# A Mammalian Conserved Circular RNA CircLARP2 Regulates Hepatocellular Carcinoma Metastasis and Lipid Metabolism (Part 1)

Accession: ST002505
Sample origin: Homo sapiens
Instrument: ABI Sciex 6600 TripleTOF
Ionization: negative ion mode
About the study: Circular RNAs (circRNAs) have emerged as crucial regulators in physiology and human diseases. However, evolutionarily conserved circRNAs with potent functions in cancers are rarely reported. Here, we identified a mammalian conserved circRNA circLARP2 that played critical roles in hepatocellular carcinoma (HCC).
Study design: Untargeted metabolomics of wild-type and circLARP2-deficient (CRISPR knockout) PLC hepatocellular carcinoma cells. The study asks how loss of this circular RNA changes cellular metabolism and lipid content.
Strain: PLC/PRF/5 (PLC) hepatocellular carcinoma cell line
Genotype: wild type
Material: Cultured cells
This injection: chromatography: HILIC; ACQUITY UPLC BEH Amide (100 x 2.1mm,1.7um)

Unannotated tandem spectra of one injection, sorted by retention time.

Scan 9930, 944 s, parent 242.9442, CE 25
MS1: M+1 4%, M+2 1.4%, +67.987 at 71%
# mass RA
146.9608 25
174.9559 100

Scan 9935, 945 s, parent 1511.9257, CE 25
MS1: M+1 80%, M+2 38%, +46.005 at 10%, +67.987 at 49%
# mass RA
127.0945 21
146.6810 26
152.9960 31
253.2191 55
279.2345 100
342.5785 28
411.1938 30
741.4479 27
1443.9229 69

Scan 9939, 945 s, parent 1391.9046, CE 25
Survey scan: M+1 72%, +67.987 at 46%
# mass RA
217.7915 28
253.0835 29
253.2182 100
289.1502 31
293.0206 32
325.3560 27
541.5394 26
840.4965 26
1391.8977 53

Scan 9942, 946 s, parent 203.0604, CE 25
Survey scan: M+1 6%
# mass RA
114.9380 11
118.9655 10
156.9987 7
158.9969 5
160.8925 6
161.0128 100
203.0603 26

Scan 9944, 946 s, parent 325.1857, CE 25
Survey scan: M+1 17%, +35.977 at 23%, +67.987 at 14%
# mass RA
104.9526 5
144.9026 3
146.9603 2
170.7896 2
189.0083 24
215.9585 2
325.1849 100

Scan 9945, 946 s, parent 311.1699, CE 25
# mass RA
146.9608 8
174.9558 100
311.1694 24

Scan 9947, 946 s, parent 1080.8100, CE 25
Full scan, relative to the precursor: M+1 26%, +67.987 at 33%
# mass RA
82.1024 7
105.9333 7
112.9850 100
163.9242 7
180.9745 7
213.9657 24
240.7598 7
316.2170 7
321.2128 8

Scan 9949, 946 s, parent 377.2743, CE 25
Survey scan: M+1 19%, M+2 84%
# mass RA
104.9534 100
112.9851 34
172.9415 21
174.9582 20
210.1573 26
212.9629 22

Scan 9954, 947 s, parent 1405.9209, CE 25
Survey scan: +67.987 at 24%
# mass RA
126.9776 8
152.9953 36
189.9312 10
253.2184 100
267.2345 43
279.2331 53
389.2117 18
415.2239 11
422.8802 11
610.0347 10
706.6436 9
801.4048 15
959.6768 11
1405.9105 48

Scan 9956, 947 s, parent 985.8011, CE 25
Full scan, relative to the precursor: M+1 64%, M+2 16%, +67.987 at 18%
# mass RA
93.9035 16
112.9854 17
117.1132 13
150.0665 13
168.0434 33
216.2277 19
216.2482 16
255.2333 90
350.6585 16
446.9690 17
540.6917 14
617.3612 19
669.5380 85
852.7906 17
878.5669 14
925.7769 100
976.1632 16

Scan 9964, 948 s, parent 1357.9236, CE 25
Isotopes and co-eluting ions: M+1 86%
# mass RA
78.9581 27
152.9952 44
227.2019 6
241.2184 5
242.8360 4
253.2178 100
253.2470 6
267.2331 25
279.2342 15
389.2109 33
403.2270 5
407.2226 11
415.2241 5
643.4366 10
657.4491 9
1023.9337 4
1357.9072 14

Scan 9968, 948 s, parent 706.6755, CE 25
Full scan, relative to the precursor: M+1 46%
# mass RA
112.2240 86
152.2668 84
276.5640 75
448.6922 90
673.9924 100

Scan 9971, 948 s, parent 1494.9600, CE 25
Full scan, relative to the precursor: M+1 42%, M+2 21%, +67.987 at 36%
# mass RA
109.1242 41
152.9945 60
172.8433 39
215.2712 59
253.2186 57
278.8995 42
279.2345 100
281.2503 70
849.2776 41
1494.9683 64

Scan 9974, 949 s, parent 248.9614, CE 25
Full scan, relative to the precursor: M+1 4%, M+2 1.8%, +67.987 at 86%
# mass RA
112.9849 100

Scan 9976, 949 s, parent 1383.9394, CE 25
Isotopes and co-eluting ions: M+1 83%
# mass RA
78.9581 35
96.9690 6
152.9955 54
253.2182 100
267.2336 33
279.2336 47
389.2116 31
403.2285 9
407.2231 13
415.2264 17
433.2385 6
643.4413 7
657.4509 13
669.4493 13
683.4703 8
1383.9333 13

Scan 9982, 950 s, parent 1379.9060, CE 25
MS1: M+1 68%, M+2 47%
# mass RA
152.9948 39
253.2177 100
267.2346 39
1149.7059 46
1379.8921 60

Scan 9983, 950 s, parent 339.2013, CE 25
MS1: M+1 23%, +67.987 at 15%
# mass RA
112.9849 5
114.9378 5
134.9758 4
158.9288 3
203.9368 6
317.2023 3
339.2007 100

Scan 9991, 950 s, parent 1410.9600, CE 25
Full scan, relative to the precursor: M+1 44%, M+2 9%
# mass RA
78.9581 46
152.9953 82
232.2566 11
253.2185 51
267.2350 41
268.2371 13
279.2339 100
280.2371 25
389.2110 13
415.2274 27
416.2306 15
419.4769 10
433.2380 13
482.8748 11
1241.9921 11
1410.9702 14

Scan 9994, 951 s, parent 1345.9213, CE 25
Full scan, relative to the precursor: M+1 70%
# mass RA
78.9582 23
152.9955 44
227.2026 27
253.2184 100
281.2503 36
313.7682 8
363.1967 16
389.2126 33
407.2223 12
408.0457 10
417.2390 9
453.2896 7
617.4205 21
671.4699 18
1334.9979 9

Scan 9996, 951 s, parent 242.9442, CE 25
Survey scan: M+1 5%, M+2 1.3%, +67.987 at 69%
# mass RA
146.9607 25
174.9558 100

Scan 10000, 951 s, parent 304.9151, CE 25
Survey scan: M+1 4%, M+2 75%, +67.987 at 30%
# mass RA
146.9607 17
174.9559 100
304.9156 4

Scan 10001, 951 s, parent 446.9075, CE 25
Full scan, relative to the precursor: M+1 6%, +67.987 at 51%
# mass RA
174.9558 100
214.4129 7
242.9440 38

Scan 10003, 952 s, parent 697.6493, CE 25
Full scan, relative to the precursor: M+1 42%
# mass RA
91.1515 98
94.3090 90
102.0665 81
178.6019 92
410.8661 84
537.9079 100

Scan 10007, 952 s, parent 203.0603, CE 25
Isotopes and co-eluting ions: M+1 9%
# mass RA
114.9378 9
118.9655 9
156.9989 7
158.9968 6
160.8920 7
161.0130 100
203.0606 31

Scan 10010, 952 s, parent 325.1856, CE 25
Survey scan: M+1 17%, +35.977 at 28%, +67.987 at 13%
# mass RA
100.8791 2
104.9529 4
126.9037 2
144.9032 2
146.9601 2
174.9554 3
189.0083 22
301.9029 5
325.1850 100

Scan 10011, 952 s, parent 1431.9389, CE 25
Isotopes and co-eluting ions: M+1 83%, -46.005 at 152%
# mass RA
152.9954 41
253.2186 60
267.2349 32
279.2329 100
415.2273 15
717.7336 16
1431.9198 57

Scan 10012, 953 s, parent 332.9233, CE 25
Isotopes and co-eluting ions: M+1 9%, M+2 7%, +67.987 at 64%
# mass RA
112.9849 100
180.9723 8
215.1445 6
265.1481 24

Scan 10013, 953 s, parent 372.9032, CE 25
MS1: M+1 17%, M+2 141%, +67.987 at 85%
# mass RA
108.7709 9
109.1796 7
126.5476 8
149.2666 7
150.7058 8
151.6571 8
174.9560 100
230.9084 7
304.9138 56

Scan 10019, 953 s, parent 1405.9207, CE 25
# mass RA
152.9958 71
202.1535 31
253.2179 100
279.2346 81
301.9523 65
389.2074 29
407.8191 29
415.2265 32
1405.9211 78

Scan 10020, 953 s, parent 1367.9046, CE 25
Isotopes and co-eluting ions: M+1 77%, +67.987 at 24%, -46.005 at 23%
# mass RA
78.9583 7
145.8176 5
145.9406 6
152.9955 21
189.9526 6
227.2017 29
253.2182 100
255.2348 10
281.2502 40
297.0229 6
303.3215 5
332.1664 6
363.1980 8
389.2116 22
417.2453 7
474.2954 6
775.3983 20
801.4162 8
803.4241 8
829.4324 14
933.5412 6
1367.9033 58

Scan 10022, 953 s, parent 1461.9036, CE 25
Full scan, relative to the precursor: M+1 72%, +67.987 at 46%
# mass RA
78.9582 13
152.9957 27
253.2179 100
281.2505 23
389.2138 19
762.3726 9
801.4137 20
829.4392 16
1393.9189 41

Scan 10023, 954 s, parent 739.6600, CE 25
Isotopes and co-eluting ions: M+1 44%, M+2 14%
# mass RA
215.9517 100
245.3083 55
271.1692 53
598.9059 62
639.3444 61
654.5880 57

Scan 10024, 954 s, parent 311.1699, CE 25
# mass RA
146.9609 8
174.9558 100
311.1693 28

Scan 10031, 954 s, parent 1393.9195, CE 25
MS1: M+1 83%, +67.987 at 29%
# mass RA
78.9582 6
152.9953 18
253.2180 100
281.2496 25
389.2112 21
565.1960 4
801.4128 17
829.4438 17
1393.9180 38

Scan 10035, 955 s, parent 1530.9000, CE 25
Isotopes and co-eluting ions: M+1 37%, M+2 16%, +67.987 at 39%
# mass RA
76.2990 18
107.4633 15
107.9963 21
114.7963 18
173.8116 16
227.3168 18
236.4602 21
253.2174 100
254.2217 29
281.2506 32
301.9452 28
358.1790 18
419.3705 24
802.4132 29
826.6519 19
892.4355 20
1383.7505 23
1394.9148 46
1462.8926 19

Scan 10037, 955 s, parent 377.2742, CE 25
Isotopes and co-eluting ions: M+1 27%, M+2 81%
# mass RA
95.9334 31
104.9530 100
112.9846 37
361.4023 35

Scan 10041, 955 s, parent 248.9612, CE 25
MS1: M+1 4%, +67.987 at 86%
# mass RA
112.9849 100

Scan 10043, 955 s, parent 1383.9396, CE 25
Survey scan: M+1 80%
# mass RA
78.9583 26
152.9957 51
253.2184 100
267.2344 30
279.2336 44
281.2505 11
301.9517 16
389.2144 21
403.2299 10
415.2291 14
470.4564 8
657.4556 11
669.4565 9
691.9269 9
871.0114 7

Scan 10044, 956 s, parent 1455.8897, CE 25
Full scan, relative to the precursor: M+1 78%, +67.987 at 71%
# mass RA
107.0105 35
253.2184 83
288.9218 56
301.9009 100
344.9472 67
436.9917 83
525.1467 40
605.6812 38
863.3806 83
891.4200 49
1455.9038 75

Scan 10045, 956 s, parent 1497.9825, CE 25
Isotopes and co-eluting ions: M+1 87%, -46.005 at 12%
# mass RA
78.9583 40
152.9957 62
182.9634 16
279.2344 100
281.2502 54
295.9359 18
333.8243 17
415.2296 45
593.8421 17
697.4829 29
743.4645 21

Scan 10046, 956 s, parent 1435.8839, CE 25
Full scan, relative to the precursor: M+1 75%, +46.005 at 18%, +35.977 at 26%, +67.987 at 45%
# mass RA
78.9583 40
152.9956 71
227.2015 25
253.2180 75
267.2337 29
279.2341 100
281.2485 28
301.8969 19
305.2524 14
376.2458 14
415.2263 25
611.3493 15
1367.9071 63

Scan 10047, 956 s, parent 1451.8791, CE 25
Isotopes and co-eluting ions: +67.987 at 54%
# mass RA
77.0143 17
102.1093 17
143.9144 17
152.9953 33
253.2177 100
281.2492 34
301.9518 39
389.2099 24
537.3201 18
829.4368 22
865.9399 20
1393.9058 37

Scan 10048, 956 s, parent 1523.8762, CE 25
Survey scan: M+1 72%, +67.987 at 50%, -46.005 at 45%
# mass RA
81.2089 65
155.2857 63
253.2183 71
288.9205 100
353.2134 66
357.1472 65
404.9441 67
423.7839 62
436.9986 68
486.9732 85
530.3702 67
633.4298 67

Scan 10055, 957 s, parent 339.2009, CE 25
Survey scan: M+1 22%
# mass RA
81.1283 3
339.2007 100

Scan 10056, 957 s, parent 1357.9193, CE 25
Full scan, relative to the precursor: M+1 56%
# mass RA
152.9950 56
214.8629 55
253.2178 100
267.2343 42
389.2068 32
437.6804 26
563.9922 24
645.6329 24
1249.7317 31

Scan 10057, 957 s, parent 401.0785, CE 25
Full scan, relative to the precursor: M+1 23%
# mass RA
112.9850 75
194.9149 21
313.0993 73
331.1112 100
357.0884 91

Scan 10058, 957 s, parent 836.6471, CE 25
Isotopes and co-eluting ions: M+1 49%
# mass RA
88.9215 24
94.1318 21
115.9199 100
158.9750 72
728.8534 29

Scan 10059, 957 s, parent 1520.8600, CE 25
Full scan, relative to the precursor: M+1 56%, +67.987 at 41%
# mass RA
79.3318 48
85.0446 53
91.0427 49
114.1691 48
135.3608 47
152.9953 54
253.2171 88
279.2359 66
301.9526 100
597.8976 59
603.1777 54
1281.4236 67
1421.6918 62

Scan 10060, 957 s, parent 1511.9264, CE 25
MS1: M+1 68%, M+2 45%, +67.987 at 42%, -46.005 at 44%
# mass RA
86.3397 44
132.6143 41
217.7975 60
253.2188 100
281.2496 57
285.5661 47
621.2441 47
1345.9303 64
1443.9241 60

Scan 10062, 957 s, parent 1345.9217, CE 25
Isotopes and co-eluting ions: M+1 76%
# mass RA
78.9582 31
96.9687 4
152.9955 48
227.2022 31
253.2180 100
255.2337 18
281.2494 27
363.1956 11
389.2112 36
391.2261 7
407.2218 14
417.2425 7
617.4221 12
643.4368 10
645.4537 11
671.4706 12
1345.9229 17

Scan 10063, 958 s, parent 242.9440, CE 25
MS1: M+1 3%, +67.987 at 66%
# mass RA
146.9607 26
174.9559 100

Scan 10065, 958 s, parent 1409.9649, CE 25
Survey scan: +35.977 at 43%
# mass RA
78.9581 41
108.0340 5
152.9954 67
199.8587 6
253.2177 100
267.2338 35
277.2189 8
279.2336 66
281.2490 30
301.9487 16
309.0958 6
328.7749 6
334.6510 6
389.2126 31
403.2272 12
415.2259 19
417.2411 7
433.2384 6
657.4591 8
669.4525 8
692.4695 7
1213.2300 7

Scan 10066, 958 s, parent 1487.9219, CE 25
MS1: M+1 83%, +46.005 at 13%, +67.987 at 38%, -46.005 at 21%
# mass RA
104.0102 18
121.9965 15
124.9082 14
152.9955 29
225.8374 17
253.2174 100
279.2341 54
281.2486 30
389.2144 19
1419.9204 53

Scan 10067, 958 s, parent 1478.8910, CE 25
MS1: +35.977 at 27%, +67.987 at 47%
# mass RA
113.9250 21
216.1200 19
245.2839 21
248.0048 20
253.2176 100
254.2225 26
308.1882 20
508.5593 28
596.3920 22
851.9120 21
1393.9274 45

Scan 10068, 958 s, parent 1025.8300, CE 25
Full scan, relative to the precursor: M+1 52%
# mass RA
78.9576 16
127.0021 16
168.0426 36
295.2655 31
310.1937 22
668.0588 19
669.5457 43
841.1182 20
897.5530 20
965.8139 100
1010.9517 20

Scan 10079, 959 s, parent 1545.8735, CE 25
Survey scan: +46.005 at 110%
# mass RA
126.5949 49
253.2177 100
996.5189 66

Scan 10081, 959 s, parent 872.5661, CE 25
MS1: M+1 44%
# mass RA
112.9852 100
208.1485 28
269.8164 32
270.1122 30
301.9484 56
780.3683 31

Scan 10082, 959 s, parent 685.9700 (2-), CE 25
# mass RA
81.3357 17
88.8864 17
97.8517 16
107.9769 17
110.9972 15
146.6949 21
148.1651 16
169.5883 17
217.7937 20
253.2188 100
254.1945 19
254.2215 22
273.4165 16
281.2494 50
389.2110 23
468.7898 19
468.9211 18
795.5236 22
1080.1742 20
1223.6798 21

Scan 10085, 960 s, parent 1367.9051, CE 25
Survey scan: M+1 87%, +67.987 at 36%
# mass RA
82.0889 11
152.9960 30
227.2019 21
253.2176 100
255.2347 19
281.2487 26
300.2889 12
301.9034 43
346.8756 12
389.2127 25
801.4163 14
805.3785 13
1306.6113 19
1367.9219 57

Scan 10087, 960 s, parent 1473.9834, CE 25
# mass RA
78.9582 32
152.9951 74
235.9919 12
253.2187 56
279.2334 100
281.2500 43
301.9019 27
303.2341 16
389.2140 17
415.2261 46
433.2366 18
627.2891 16
745.4858 16
1201.9554 16

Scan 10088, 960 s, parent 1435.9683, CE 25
# mass RA
78.9582 42
152.9956 85
227.2040 13
253.2180 87
267.2339 32
277.2190 12
279.2334 100
281.2495 39
305.2493 20
389.2119 29
415.2278 41
435.9029 9
620.0276 10
670.2151 11
683.4621 10
695.4681 13
1266.4528 10
1367.9176 21

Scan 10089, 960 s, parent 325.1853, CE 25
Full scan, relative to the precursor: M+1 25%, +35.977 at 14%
# mass RA
164.0979 3
189.0085 7
279.8563 3
301.9536 4
325.1852 100

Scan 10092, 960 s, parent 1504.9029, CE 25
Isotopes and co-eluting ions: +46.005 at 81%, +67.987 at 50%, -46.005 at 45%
# mass RA
77.5813 33
98.1291 37
104.5596 42
131.2058 41
166.9896 42
223.6392 50
253.2171 100
1479.6034 42
